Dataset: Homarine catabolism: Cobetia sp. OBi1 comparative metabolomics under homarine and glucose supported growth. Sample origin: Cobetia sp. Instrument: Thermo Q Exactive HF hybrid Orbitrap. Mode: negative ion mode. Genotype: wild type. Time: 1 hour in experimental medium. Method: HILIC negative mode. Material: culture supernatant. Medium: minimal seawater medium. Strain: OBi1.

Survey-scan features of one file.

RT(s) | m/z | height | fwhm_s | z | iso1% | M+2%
811 | 66.009 | 4.0e5 | 11 | - | - | -
811 | 150.067 | 3.1e5 | 10 | - | - | -
811 | 124.051 | 2.7e5 | 12 | - | - | -
811 | 138.067 | 2.3e5 | 11 | - | - | -
811 | 189.078 | 2.3e5 | 12 | - | - | -
811 | 97.040 | 2.2e5 | 17 | - | - | -
811 | 65.997 | 2.1e5 | 4 | - | - | -
811 | 125.035 | 1.7e5 | 16 | - | - | -
811 | 149.046 | 1.6e5 | 11 | - | - | -
811 | 69.008 | 1.3e5 | 13 | - | - | -
811 | 84.019 | 9.5e4 | 8 | - | - | -
811 | 76.987 | 9.3e4 | 11 | - | - | -
811 | 140.046 | 8.2e4 | 17 | - | - | -
811 | 135.030 | 7.3e4 | 10 | - | - | -
811 | 162.078 | 6.8e4 | 9 | - | - | -
811 | 112.039 | 6.6e4 | 13 | - | - | -
811 | 188.057 | 6.3e4 | 17 | - | - | -
811 | 78.966 | 5.6e4 | 29 | - | - | -
813 | 214.082 | 2.4e5 | 8 | - | - | -
813 | 166.957 | 8.5e4 | 33 | - | - | -
813 | 144.975 | 6.4e4 | 12 | - | - | -
814 | 159.011 | 6.7e4 | 10 | - | - | -
815 | 96.969 | 9.0e4 | 13 | - | - | -
815 | 180.958 | 6.6e4 | 22 | - | - | -
816 | 184.938 | 9.6e4 | 17 | - | - | -
816 | 149.009 | 6.1e4 | 34 | - | - | -
817 | 320.896 | 7.1e4 | 26 | - | - | -
817 | 136.948 | 5.4e4 | 19 | - | - | -
818 | 127.050 | 8.5e4 | 31 | - | - | -
818 | 227.608 | 6.7e4 | 11 | - | - | -
820 | 411.058 | 7.1e4 | 20 | - | - | -
821 | 188.332 | 1.5e5 | 5 | - | - | -
821 | 94.004 | 9.3e4 | 10 | - | - | -
821 | 77.968 | 6.3e4 | 9 | - | - | -
821 | 357.042 | 6.3e4 | 10 | - | - | -
821 | 95.975 | 5.8e4 | 12 | - | - | -
822 | 90.009 | 2.6e5 | 4 | - | - | -
822 | 225.089 | 1.1e5 | 6 | - | - | -
822 | 183.067 | 9.8e4 | 31 | - | - | -
822 | 161.083 | 9.2e4 | 7 | - | - | -
822 | 160.062 | 8.1e4 | 7 | - | - | -
822 | 212.018 | 6.4e4 | 8 | - | - | -
822 | 138.030 | 5.9e4 | 5 | - | - | -
823 | 216.981 | 2.8e5 | 16 | - | - | -
823 | 72.992 | 8.5e4 | 34 | - | - | -
823 | 297.154 | 6.2e4 | 18 | - | - | -
824 | 224.907 | 8.8e4 | 15 | - | - | -
824 | 118.008 | 6.4e4 | 68 | - | - | -
824 | 193.073 | 5.2e4 | 9 | - | - | -
824 | 114.934 | 5.0e4 | 16 | - | - | -
826 | 84.019 | 8.2e4 | 12 | - | - | -
826 | 222.008 | 7.7e4 | 12 | - | - | -
826 | 76.003 | 7.1e4 | 9 | - | - | -
826 | 192.910 | 6.8e4 | 16 | - | - | -
826 | 98.035 | 5.5e4 | 11 | - | - | -
826 | 114.935 | 5.3e4 | 10 | - | - | -
827 | 93.018 | 6.8e4 | 35 | - | - | -
827 | 68.024 | 5.7e4 | 18 | - | - | -
828 | 288.950 | 2.7e5 | 12 | - | - | -
828 | 366.928 | 6.5e4 | 12 | - | - | -
829 | 262.954 | 1.4e5 | 14 | - | - | -
830 | 210.972 | 3.7e5 | 11 | - | - | -
830 | 270.940 | 1.0e5 | 12 | - | - | -
830 | 209.976 | 9.7e4 | 13 | - | - | -
830 | 158.016 | 8.2e4 | 42 | - | - | -
831 | 98.955 | 4.2e5 | 13 | - | - | -
831 | 114.994 | 1.6e5 | 11 | - | - | -
831 | 128.034 | 8.0e4 | 45 | - | - | -
831 | 212.132 | 7.4e4 | 18 | - | - | -
831 | 203.057 | 7.2e4 | 10 | - | - | -
831 | 249.971 | 6.5e4 | 19 | - | - | -
831 | 143.071 | 5.1e4 | 10 | - | - | -
832 | 158.934 | 1.6e5 | 21 | - | - | -
832 | 172.970 | 8.3e4 | 11 | - | - | -
833 | 184.991 | 1.4e5 | 11 | - | - | -
833 | 127.014 | 6.2e4 | 11 | - | - | -
833 | 260.874 | 5.5e4 | 10 | - | - | -
833 | 144.975 | 5.3e4 | 11 | - | - | -
834 | 230.997 | 3.1e5 | 11 | - | - | -
834 | 191.094 | 9.3e4 | 32 | - | - | -
834 | 210.992 | 7.6e4 | 9 | - | - | -
834 | 337.907 | 6.0e4 | 6 | - | - | -
835 | 90.009 | 2.3e5 | 6 | - | - | -
835 | 166.062 | 1.4e5 | 7 | - | - | -
835 | 111.019 | 1.2e5 | 9 | - | - | -
835 | 238.892 | 9.4e4 | 23 | - | - | -
835 | 123.019 | 9.4e4 | 8 | - | - | -
835 | 210.079 | 8.7e4 | 10 | - | - | -
835 | 160.062 | 8.4e4 | 4 | - | - | -
835 | 135.030 | 8.1e4 | 14 | - | - | -
835 | 112.039 | 7.7e4 | 5 | - | - | -
835 | 200.094 | 7.3e4 | 8 | - | - | -
835 | 116.034 | 5.6e4 | 5 | - | - | -
836 | 93.034 | 2.8e5 | 165 | - | - | -
836 | 270.926 | 2.5e5 | 7 | - | - | -
837 | 252.915 | 2.1e5 | 7 | - | - | -
837 | 157.011 | 1.4e5 | 21 | - | - | -
837 | 95.951 | 8.0e4 | 8 | - | - | -
837 | 374.900 | 6.9e4 | 11 | - | - | -
837 | 180.981 | 5.4e4 | 4 | - | - | -
